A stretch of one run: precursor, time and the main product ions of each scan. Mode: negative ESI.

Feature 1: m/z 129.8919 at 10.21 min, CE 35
65.0134|4 89.0132|2 129.8920|100

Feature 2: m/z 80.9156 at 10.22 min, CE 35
80.9157|100 80.9640|1 81.0446|1

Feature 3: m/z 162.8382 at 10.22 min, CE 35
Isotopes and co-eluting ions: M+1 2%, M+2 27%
80.9157|2 121.0508|1 162.8384|100

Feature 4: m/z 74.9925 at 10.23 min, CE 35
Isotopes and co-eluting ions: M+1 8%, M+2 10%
59.9661|2 72.9919|1 74.9926|100

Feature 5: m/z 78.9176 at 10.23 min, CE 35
78.9177|100

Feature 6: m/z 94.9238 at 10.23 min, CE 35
76.9689|100 94.9240|9

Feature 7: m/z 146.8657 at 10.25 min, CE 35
65.0134|1 82.0399|1 105.0447|1 106.0399|1 146.8659|100

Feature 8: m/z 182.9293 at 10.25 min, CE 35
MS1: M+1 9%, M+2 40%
61.9872|100 78.9177|12 80.9156|11 182.9295|47

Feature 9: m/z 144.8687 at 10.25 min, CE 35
77.0133|1 101.0597|1 118.0400|8 144.8688|100

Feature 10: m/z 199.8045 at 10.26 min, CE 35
78.9176|4 162.8384|100 164.8354|91 199.8046|100

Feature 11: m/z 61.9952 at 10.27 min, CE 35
61.9872|100 61.9952|13

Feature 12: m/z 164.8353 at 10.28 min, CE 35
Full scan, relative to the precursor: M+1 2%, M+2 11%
61.9871|1 82.0399|2 110.9248|1 121.0285|3 147.0795|1 149.0088|1 164.8356|100

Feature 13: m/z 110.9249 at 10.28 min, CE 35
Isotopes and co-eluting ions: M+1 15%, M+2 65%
58.0285|1 59.0306|1 67.0290|3 68.0130|2 110.9249|100

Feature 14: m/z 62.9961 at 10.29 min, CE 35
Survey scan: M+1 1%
62.9961|100

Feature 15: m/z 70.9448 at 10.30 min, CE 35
53.1680|8 53.4465|7 53.5812|8 55.7425|8 59.3723|8 60.7852|8 63.2698|8 63.2800|9 65.8026|10 65.8492|12 65.8611|8 65.8897|10 68.6640|10 70.9449|100

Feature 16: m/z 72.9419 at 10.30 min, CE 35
58.3750|13 63.1397|10 65.7435|17 68.5096|12 71.4398|11 72.9419|100

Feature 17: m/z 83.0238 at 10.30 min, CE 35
66.0753|1 68.0006|1 83.0239|100

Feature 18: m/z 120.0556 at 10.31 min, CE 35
61.9872|23 65.0133|5 67.9356|2 72.0367|2 79.0289|5 93.0081|3 120.0556|100

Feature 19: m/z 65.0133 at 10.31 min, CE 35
64.0055|2 64.9692|1 65.0133|100

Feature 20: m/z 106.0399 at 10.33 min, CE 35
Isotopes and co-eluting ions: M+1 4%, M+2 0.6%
59.9954|1 64.0181|10 65.0134|16 79.0291|1 106.0400|100

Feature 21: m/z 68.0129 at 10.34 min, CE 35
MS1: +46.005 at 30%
50.0024|32 60.1995|1 62.2290|1 62.9670|1 64.6853|1 65.7475|1 65.9973|4 68.0130|100

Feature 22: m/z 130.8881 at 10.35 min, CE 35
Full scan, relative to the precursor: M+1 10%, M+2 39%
89.0132|1 130.8882|100

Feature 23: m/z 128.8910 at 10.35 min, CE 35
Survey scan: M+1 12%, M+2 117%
128.8911|100

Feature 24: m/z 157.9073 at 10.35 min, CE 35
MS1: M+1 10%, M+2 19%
61.9872|100 157.9074|71

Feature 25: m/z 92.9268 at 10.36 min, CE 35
65.0133|5 65.9973|2 68.9671|1 69.0494|1 71.0686|1 73.0104|3 82.0490|1 92.9269|100

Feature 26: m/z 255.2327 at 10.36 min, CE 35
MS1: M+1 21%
92.9267|2 144.8688|7 167.1071|1 198.9543|3 200.9508|1 216.9644|1 219.8447|1 220.0047|1 221.1836|1 252.9266|1 255.2330|100

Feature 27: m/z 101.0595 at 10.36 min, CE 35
58.0286|12 101.0597|100

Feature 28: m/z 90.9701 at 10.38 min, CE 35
50.0025|12 52.0560|1 59.9661|2 62.9562|1 64.0180|3 65.0133|1 74.9182|1 74.9896|13 75.9610|2 90.9702|100

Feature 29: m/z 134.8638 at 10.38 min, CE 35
75.0075|1 99.9247|1 134.8644|100

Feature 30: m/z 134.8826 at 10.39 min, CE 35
75.0077|3 99.9247|3 134.8826|100

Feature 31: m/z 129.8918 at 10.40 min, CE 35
65.0134|2 89.0133|1 129.8920|100

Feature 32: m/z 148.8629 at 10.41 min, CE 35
53.0230|1 71.0213|1 81.9100|1 106.0400|1 148.8629|100

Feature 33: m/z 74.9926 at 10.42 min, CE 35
59.9661|2 60.0647|1 72.9919|1 74.9926|100

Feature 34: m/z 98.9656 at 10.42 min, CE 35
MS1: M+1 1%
50.4638|82 53.0283|81 61.2731|88 67.6337|95 79.8547|100 87.5143|88

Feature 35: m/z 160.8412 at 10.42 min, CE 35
61.9872|1 160.8414|100

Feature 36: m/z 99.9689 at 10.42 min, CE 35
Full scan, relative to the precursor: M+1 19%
51.9830|22 53.0213|22 58.0287|100 66.0497|22 74.9105|24

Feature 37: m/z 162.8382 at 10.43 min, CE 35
121.0510|1 162.8383|100

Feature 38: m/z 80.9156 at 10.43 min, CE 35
80.9156|100 80.9640|2 81.0446|2

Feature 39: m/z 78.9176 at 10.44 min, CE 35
78.9177|100

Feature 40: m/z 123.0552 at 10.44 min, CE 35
58.0286|20 64.0181|19 65.0135|19 81.0446|69 82.0286|22 82.0401|20 95.0126|17 123.0552|100

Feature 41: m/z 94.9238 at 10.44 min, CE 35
76.9689|100 94.9240|11

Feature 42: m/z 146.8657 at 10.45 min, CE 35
105.0447|1 120.0557|1 146.8659|100

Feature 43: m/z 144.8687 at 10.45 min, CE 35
83.0491|1 101.0596|2 118.0399|2 144.8689|100

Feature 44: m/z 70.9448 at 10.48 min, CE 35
54.6696|6 56.0468|6 61.3101|5 63.6404|6 64.0399|6 66.3960|5 66.4249|6 69.2120|5 70.9448|100

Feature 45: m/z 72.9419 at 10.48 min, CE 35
51.6939|5 51.6985|5 60.2669|5 68.7720|5 72.9419|100

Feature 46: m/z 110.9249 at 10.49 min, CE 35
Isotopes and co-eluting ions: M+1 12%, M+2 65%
67.0290|1 68.0130|2 90.0971|1 97.9860|1 110.9249|100

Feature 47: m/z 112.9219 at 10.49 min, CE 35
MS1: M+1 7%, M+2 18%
68.9946|44 112.9221|100

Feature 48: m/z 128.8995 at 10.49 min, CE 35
128.8912|100

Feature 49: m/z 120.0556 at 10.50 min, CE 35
61.9872|15 65.0133|6 79.0290|5 120.0557|100

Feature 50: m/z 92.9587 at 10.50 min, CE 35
65.0134|100 65.9974|41 68.9241|13 71.8771|15 73.0103|39 74.9894|22 75.0172|16 92.9588|92

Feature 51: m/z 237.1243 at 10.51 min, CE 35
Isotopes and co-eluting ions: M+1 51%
112.0239|3 144.8686|5 151.1216|3 193.1337|7 219.0709|4 219.9823|5 219.9950|7 237.1245|100

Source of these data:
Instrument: Q Exactive
Preparation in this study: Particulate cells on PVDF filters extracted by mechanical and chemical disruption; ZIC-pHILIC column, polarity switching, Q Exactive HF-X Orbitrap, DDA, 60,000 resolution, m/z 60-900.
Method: HILIC negative mode DDA
Time: 6 hours
Latitude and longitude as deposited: 48.15 N, 123.01 W
Material: marine particulate matter on filter
Setting: Puget Sound seawater, 8 m depth, summer
Dose: 90 nM
Treatment: 13C7,15N-labelled homarine
Title: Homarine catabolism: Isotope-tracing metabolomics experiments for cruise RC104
